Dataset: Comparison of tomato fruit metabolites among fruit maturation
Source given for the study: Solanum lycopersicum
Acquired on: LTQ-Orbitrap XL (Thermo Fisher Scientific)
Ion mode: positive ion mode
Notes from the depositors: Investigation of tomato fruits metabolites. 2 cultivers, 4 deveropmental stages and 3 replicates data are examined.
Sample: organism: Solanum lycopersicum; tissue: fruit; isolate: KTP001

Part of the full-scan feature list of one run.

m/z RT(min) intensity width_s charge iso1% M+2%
578.062 21.29 6.1e4 10 - - -
578.237 21.29 4.7e4 13 - - -
578.132 21.29 4.2e4 27 - - -
679.298 21.29 3.8e4 7 - - -
1288.618 21.29 3.5e4 7 - - -
657.789 21.31 1.6e5 11 2 72 -
814.495 21.31 9.2e4 10 - - -
431.530 21.31 8.0e4 11 3 103 -
578.124 21.31 5.6e4 14 - - -
295.110 21.31 5.5e4 8 - - -
578.045 21.31 5.4e4 8 - - -
578.032 21.31 5.4e4 16 - - -
414.337 21.31 5.0e4 11 - - -
190.068 21.31 4.9e4 30 - - -
198.393 21.31 4.5e4 16 - - -
865.714 21.31 4.4e4 10 - - -
190.086 21.31 4.1e4 23 - - -
578.081 21.31 4.0e4 20 - - -
936.517 21.31 3.8e4 15 1 71 -
115.039 21.34 3.0e5 11 - - -
619.208 21.34 2.3e5 13 1 30 -
569.786 21.34 2.2e5 8 2 62 -
976.511 21.34 1.5e5 11 1 37 -
662.262 21.34 9.0e4 9 - - -
289.092 21.34 8.9e4 11 - - -
578.008 21.34 7.6e4 6 - - -
133.050 21.34 7.2e4 11 - - -
271.081 21.34 6.9e4 11 - - -
657.328 21.34 6.7e4 13 2 92 -
577.993 21.34 6.3e4 17 - - -
223.060 21.34 6.0e4 10 - - -
946.501 21.34 6.0e4 9 - - -
855.727 21.34 5.8e4 6 - - -
654.785 21.34 5.5e4 9 - - -
577.940 21.34 4.8e4 13 - - -
190.039 21.34 4.5e4 47 - - -
577.975 21.34 4.1e4 16 - - -
277.092 21.34 3.7e4 11 - - -
192.066 21.34 3.6e4 44 - - -
646.798 21.36 2.7e5 11 2 50 -
576.389 21.36 2.6e5 11 1 37 14
442.180 21.36 2.5e5 11 3 74 -
677.783 21.36 2.3e5 11 2 69 -
407.733 21.36 1.8e5 11 2 54 -
670.788 21.36 1.4e5 11 2 50 -
1108.554 21.36 1.3e5 9 1 43 -
611.287 21.36 1.2e5 45 - - -
647.786 21.36 1.0e5 11 2 71 -
669.794 21.36 8.7e4 8 - - -
141.179 21.36 8.5e4 8 - - -
848.076 21.36 8.4e4 6 - - -
818.413 21.36 7.5e4 18 2 61 -
327.018 21.36 7.3e4 16 - - -
525.286 21.36 6.6e4 11 2 86 -
382.838 21.36 6.2e4 11 - - -
814.397 21.36 6.0e4 8 - - -
644.299 21.36 5.8e4 8 2 69 -
685.769 21.36 5.5e4 9 - - -
203.615 21.36 5.4e4 11 - - -
574.374 21.36 5.2e4 9 - - -
141.291 21.36 4.9e4 8 - - -
494.738 21.36 4.4e4 6 - - -
421.134 21.36 3.7e4 11 - - -
161.080 21.36 3.6e4 9 - - -
199.181 21.39 9.3e4 18 - - -
191.143 21.39 7.4e4 11 - - -
872.420 21.39 6.9e4 8 2 74 -
578.289 21.39 5.9e4 15 - - -
190.060 21.39 4.9e4 33 - - -
578.160 21.39 4.5e4 23 - - -
578.210 21.39 4.5e4 11 - - -
439.196 21.42 1.8e5 11 1 25 -
474.233 21.42 8.8e4 15 1 34 -
199.186 21.42 7.2e4 15 - - -
209.154 21.42 5.7e4 16 - - -
578.355 21.42 4.0e4 23 - - -
273.076 21.44 1.1e5 10 - - -
1118.723 21.44 5.1e4 37 - - -
811.919 21.44 4.9e4 18 - - -
578.252 21.44 4.4e4 15 - - -
1102.700 21.44 4.0e4 20 - - -
421.186 21.44 4.0e4 13 - - -
578.247 21.47 4.1e4 15 - - -
195.123 21.47 3.7e4 37 - - -
548.307 21.50 1.4e5 12 2 60 -
378.730 21.50 4.8e4 10 2 65 -
302.196 21.50 3.6e4 18 - - -
404.264 21.50 3.6e4 84 - - -
612.411 21.53 1.8e5 9 1 24 -
1068.559 21.53 1.6e5 9 1 48 15
444.751 21.53 1.3e5 7 - - -
543.296 21.53 1.0e5 9 2 74 -
450.358 21.53 8.7e4 9 1 22 -
199.183 21.53 8.1e4 9 - - -
525.778 21.53 4.9e4 15 - - -
408.259 21.53 3.6e4 16 - - -
118.086 21.61 3.5e4 15 - - -
424.197 21.64 6.3e4 10 - - -
576.270 21.64 4.9e4 12 - - -
327.029 21.66 6.7e4 6 - - -
919.250 21.66 6.3e4 9 1 47 -
254.102 21.69 3.4e4 17 - - -
327.024 21.74 5.3e4 9 - - -
388.175 21.76 6.4e4 11 - - -
550.228 21.78 8.5e4 11 1 28 -
102.128 21.78 3.6e4 52 - - -
889.240 21.81 2.3e5 9 1 49 16
896.464 21.83 2.3e5 9 1 51 14
578.369 21.83 4.5e4 11 - - -
459.222 21.85 6.5e4 15 - - -
677.282 21.85 5.8e4 11 1 43 -
750.318 21.85 5.6e4 10 - - -
578.134 21.87 6.8e4 6 - - -
374.160 21.87 5.0e4 10 - - -
199.188 21.90 1.1e5 14 - - -
199.185 21.90 6.5e4 16 - - -
472.246 21.90 5.6e4 19 - - -
818.412 21.90 5.2e4 14 - - -
578.203 21.90 4.9e4 15 - - -
578.237 21.90 4.6e4 8 - - -
578.491 21.90 3.9e4 11 - - -
198.388 21.90 3.7e4 6 - - -
327.040 21.92 1.5e5 12 - - -
482.285 21.92 1.1e5 34 - - -
918.413 21.92 8.8e4 16 - - -
578.301 21.92 8.7e4 13 - - -
578.408 21.92 7.7e4 7 - - -
190.061 21.92 7.3e4 25 - - -
190.054 21.92 7.2e4 25 - - -
199.183 21.92 6.9e4 13 - - -
578.380 21.92 6.7e4 12 - - -
578.257 21.92 6.5e4 13 - - -
190.035 21.92 5.5e4 23 - - -
314.163 21.92 5.4e4 18 - - -
190.032 21.92 5.2e4 26 - - -
190.084 21.92 5.0e4 28 - - -
190.029 21.92 4.9e4 18 - - -
578.186 21.92 4.8e4 22 - - -
190.091 21.92 4.6e4 23 - - -
578.316 21.92 4.5e4 11 - - -
198.396 21.92 3.6e4 21 - - -
190.101 21.92 3.6e4 31 - - -
918.541 21.94 2.7e5 15 - - -
470.747 21.94 2.3e5 11 2 55 -
297.704 21.94 1.4e5 11 - - -
918.590 21.94 1.4e5 12 1 30 -
918.433 21.94 1.3e5 11 - - -
459.756 21.94 8.8e4 12 2 68 -
919.450 21.94 8.3e4 14 - - -
578.277 21.94 7.0e4 15 - - -
469.774 21.94 5.0e4 11 - - -
471.735 21.94 4.8e4 12 - - -
918.275 21.94 4.7e4 9 3 154 -
190.094 21.94 4.5e4 18 - - -
190.103 21.94 3.8e4 16 - - -
190.018 21.94 3.5e4 16 - - -
918.457 21.96 2.2e5 11 1 60 -
271.081 21.96 2.1e5 12 - - -
918.552 21.96 2.1e5 15 1 51 -
487.166 21.96 1.5e5 10 - - -
327.046 21.96 1.1e5 5 - - -
918.395 21.96 7.8e4 14 1 46 -
390.709 21.96 7.0e4 9 - - -
190.046 21.96 6.7e4 26 - - -
190.068 21.96 6.6e4 23 - - -
190.074 21.96 5.6e4 24 - - -
578.031 21.96 5.4e4 9 - - -
265.143 21.96 5.3e4 14 - - -
190.087 21.96 5.0e4 16 - - -
198.394 21.96 4.5e4 24 - - -
324.813 21.96 4.5e4 11 - - -
190.021 21.96 4.4e4 18 - - -
148.600 21.96 4.2e4 14 - - -
190.098 21.96 4.2e4 19 - - -
578.068 21.96 4.1e4 7 - - -
658.122 21.96 3.4e4 17 - - -
289.092 21.98 2.6e5 11 - - -
378.730 21.98 2.3e5 11 2 51 -
319.489 21.98 2.1e5 10 3 60 -
229.627 21.98 1.8e5 14 2 17 -
332.279 21.98 1.7e5 11 1 19 -
229.878 21.98 8.9e4 12 - - -
578.213 21.98 7.5e4 12 - - -
190.071 21.98 6.8e4 18 - - -
247.133 21.98 6.8e4 14 - - -
481.739 21.98 6.7e4 11 - - -
190.081 21.98 5.6e4 23 - - -
578.107 21.98 5.4e4 11 - - -
918.302 21.98 5.4e4 10 3 122 -
190.078 21.98 5.1e4 26 - - -
680.034 21.98 4.3e4 24 - - -
918.200 21.98 4.0e4 6 - - -
109.028 21.98 4.0e4 10 - - -
577.967 21.98 3.9e4 22 - - -
190.106 21.98 3.8e4 18 - - -
457.028 21.98 3.8e4 22 - - -
346.956 21.98 3.5e4 19 - - -
307.102 21.98 3.5e4 10 - - -
919.009 22.00 1.7e5 7 - - -
486.716 22.00 1.5e5 11 2 47 -
501.733 22.00 1.4e5 10 2 55 -
919.546 22.00 1.1e5 13 - - -
199.191 22.00 1.1e5 11 - - -
327.033 22.00 9.9e4 5 - - -
482.787 22.00 8.4e4 19 - - -
190.056 22.00 7.8e4 23 - - -
578.049 22.00 5.8e4 10 2 53 -
918.726 22.00 5.4e4 7 - - -
578.157 22.00 5.3e4 15 - - -
578.095 22.00 4.8e4 22 - - -
481.277 22.00 4.6e4 16 - - -
578.120 22.00 4.4e4 13 - - -
190.025 22.00 4.0e4 22 - - -
918.244 22.00 3.9e4 9 - - -
190.014 22.00 3.7e4 16 - - -
190.064 22.02 7.2e4 18 - - -
190.050 22.02 7.2e4 18 - - -
190.043 22.02 5.3e4 26 - - -
190.039 22.02 5.1e4 24 - - -
298.205 22.02 5.1e4 11 - - -
578.344 22.02 4.3e4 10 - - -
918.815 22.02 4.2e4 6 - - -
471.205 22.02 3.7e4 10 - - -
594.434 22.02 3.6e4 7 - - -
578.248 22.04 7.3e4 14 - - -
578.172 22.04 6.2e4 10 - - -
198.397 22.04 4.1e4 12 - - -
578.077 22.04 3.5e4 9 - - -
327.026 22.06 9.3e4 9 - - -
578.236 22.06 5.0e4 8 - - -
327.052 22.08 9.7e4 6 - - -
578.292 22.08 5.6e4 12 - - -
578.267 22.08 5.4e4 8 - - -
650.390 22.10 3.4e4 9 - - -
199.193 22.12 6.0e4 9 - - -
578.367 22.15 5.2e4 13 - - -
578.301 22.15 3.8e4 10 - - -
548.307 22.15 3.5e4 10 - - -
1050.548 22.17 1.5e5 8 1 47 16
534.291 22.17 1.3e5 11 2 49 -
167.013 22.17 5.9e4 236 - - -
130.159 22.19 3.5e4 25 - - -
637.297 22.21 4.3e4 12 1 40 -
284.128 22.26 1.6e5 12 1 16 -
295.102 22.29 2.5e5 17 1 15 -
542.288 22.29 2.0e5 10 2 43 -
448.342 22.29 1.2e5 10 1 29 -
327.032 22.29 6.9e4 12 - - -
578.219 22.29 3.8e4 11 - - -
457.155 22.32 1.3e5 16 1 19 -
235.176 22.32 5.9e4 13 - - -
652.405 22.32 4.9e4 24 1 39 -
1066.544 22.32 4.3e4 10 - - -
235.187 22.32 4.2e4 31 - - -
572.299 22.32 3.6e4 12 - - -
304.175 22.32 3.6e4 49 - - -
147.031 22.35 5.3e4 238 - - -
670.416 22.35 5.1e4 11 - - -
781.329 22.41 8.8e4 16 1 34 -
650.390 22.41 7.5e4 9 1 37 -
199.195 22.41 7.0e4 28 - - -
576.271 22.47 4.5e4 11 - - -
327.036 22.47 4.4e4 18 - - -
199.180 22.50 7.6e4 53 - - -
723.334 22.50 4.5e4 13 - - -
716.398 22.53 3.7e4 11 - - -
199.196 22.63 7.9e4 20 - - -
896.464 22.63 5.5e4 11 - - -
436.342 22.63 5.2e4 195 1 26 -
678.369 22.63 4.7e4 15 - - -
578.297 22.63 3.7e4 7 - - -
578.172 22.63 3.5e4 28 - - -
552.280 22.66 6.0e4 11 1 26 -
235.175 22.69 5.2e4 31 - - -
327.042 22.72 4.9e4 31 - - -
578.361 22.72 3.9e4 13 - - -
578.189 22.78 4.3e4 18 - - -
709.308 22.81 3.4e4 9 - - -
199.197 22.87 5.8e4 15 - - -
327.033 22.87 5.2e4 9 - - -
578.403 22.90 3.7e4 6 - - -
951.480 22.93 6.8e4 10 1 52 -
334.222 22.93 5.8e4 205 - - -
199.199 22.93 5.6e4 11 - - -
235.176 22.93 4.4e4 26 - - -
302.196 22.93 3.7e4 142 - - -
902.511 22.93 3.7e4 9 - - -
378.044 22.93 3.4e4 81 - - -
578.423 22.97 4.0e4 8 - - -
457.155 22.99 2.1e5 11 1 22 -
577.310 22.99 1.0e5 11 2 56 -
327.050 22.99 6.2e4 17 - - -
190.059 22.99 3.7e4 63 - - -
115.039 22.99 3.7e4 18 - - -
473.754 22.99 3.5e4 8 - - -
325.113 23.02 2.6e5 13 1 16 -
490.353 23.02 2.6e5 10 1 31 -
163.060 23.02 1.0e5 17 - - -
259.081 23.02 4.4e4 8 - - -
360.238 23.02 3.9e4 193 - - -
199.202 23.04 7.5e4 13 - - -
578.349 23.04 4.9e4 9 - - -
578.365 23.04 4.0e4 15 - - -
327.054 23.07 5.6e4 15 - - -
701.279 23.07 3.9e4 8 1 32 -
818.914 23.07 3.8e4 20 - - -
724.355 23.07 3.7e4 8 - - -
327.061 23.09 4.9e4 15 - - -
679.315 23.09 3.5e4 9 - - -
900.495 23.12 1.5e5 12 1 51 14
578.150 23.12 3.6e4 12 - - -
634.395 23.18 4.2e4 11 1 42 -
236.178 23.18 3.6e4 35 - - -
318.191 23.21 6.5e4 240 - - -
130.008 23.21 3.6e4 26 - - -
314.139 23.24 2.2e5 13 1 20 -
693.277 23.24 6.8e4 11 - - -
896.464 23.27 8.7e4 13 1 47 13
659.271 23.27 4.2e4 11 - - -
526.293 23.30 1.0e5 9 2 43 -
327.041 23.30 5.8e4 13 - - -
416.352 23.30 5.7e4 9 1 25 -
578.405 23.33 2.6e5 11 1 44 6
594.400 23.33 5.5e4 11 1 29 -
1034.553 23.33 4.1e4 13 1 68 -
327.047 23.46 6.0e4 13 - - -
923.282 23.49 9.1e4 11 1 53 -
235.175 23.49 4.2e4 35 - - -
578.441 23.49 3.5e4 17 - - -
199.206 23.55 6.7e4 24 - - -
578.330 23.55 3.8e4 17 - - -
158.003 23.61 2.8e5 199 - - -
474.358 23.61 2.3e5 11 1 33 -
325.113 23.61 1.7e5 9 1 12 -
457.155 23.61 1.6e5 11 1 16 -
1110.569 23.61 6.7e4 11 1 54 -
578.100 23.61 3.9e4 46 - - -
578.051 23.61 3.9e4 35 3 99 -
624.265 23.64 7.4e4 11 - - -
327.030 23.64 6.7e4 15 - - -
332.207 23.64 4.8e4 65 - - -
569.312 23.64 4.2e4 13 2 90 -
578.188 23.64 3.9e4 24 - - -
260.186 23.67 3.4e4 17 - - -
306.191 23.71 4.8e4 176 - - -
590.405 23.74 7.1e4 11 1 19 -
1046.553 23.74 5.7e4 11 1 56 -
342.134 23.77 1.9e5 13 1 20 -
327.024 23.77 5.6e4 9 - - -
390.249 23.77 3.6e4 115 - - -
304.158 23.83 4.1e4 9 - - -
388.175 23.86 1.8e5 13 1 16 -
199.207 23.86 6.2e4 19 - - -
199.210 23.95 6.2e4 17 - - -
344.149 24.01 7.3e4 13 1 19 -
235.176 24.04 5.1e4 48 - - -
327.035 24.07 5.6e4 33 - - -
274.201 24.07 3.7e4 48 - - -
466.265 24.10 5.4e4 13 1 28 -
182.985 24.14 9.2e4 246 - - -
199.211 24.14 6.7e4 11 - - -
327.038 24.14 6.1e4 7 - - -
577.991 24.14 3.6e4 30 - - -
125.986 24.23 8.8e4 234 - - -
199.212 24.23 7.0e4 34 - - -
289.071 24.26 2.1e5 13 1 16 -
327.049 24.26 3.5e4 26 - - -
327.043 24.29 6.2e4 17 - - -
508.312 24.32 6.1e4 11 - - -
592.384 24.35 3.6e4 22 - - -
331.205 24.38 5.1e4 11 - - -
659.271 24.48 2.0e5 11 1 28 -
952.512 24.48 7.1e4 9 1 39 -
327.038 24.48 5.6e4 21 - - -
577.980 24.48 3.7e4 22 - - -
327.027 24.51 5.0e4 11 - - -
578.291 24.63 3.7e4 17 - - -
346.222 24.67 6.2e4 151 1 22 -
235.185 24.70 7.5e4 17 - - -
235.176 24.70 4.5e4 17 - - -
124.039 24.70 3.7e4 17 - - -
638.281 24.73 8.5e4 11 1 39 -
132.102 24.73 5.9e4 37 - - -
578.270 24.73 3.7e4 21 - - -
118.086 24.73 3.4e4 34 - - -
318.227 24.79 4.7e4 87 - - -
1090.543 24.79 3.8e4 13 1 85 -
151.097 24.79 3.7e4 48 - - -
199.216 24.82 6.7e4 18 - - -
207.159 24.82 3.4e4 75 - - -
634.395 24.85 9.6e4 13 1 47 -
327.034 24.85 5.5e4 15 - - -
327.028 24.85 5.2e4 7 - - -
578.070 24.85 3.9e4 13 - - -
588.265 24.88 2.7e5 11 1 26 5
652.406 24.91 9.0e4 11 1 46 -
457.155 24.91 5.1e4 13 - - -
490.353 24.91 5.1e4 11 - - -
352.233 24.91 4.1e4 144 - - -
578.254 24.91 4.1e4 17 - - -
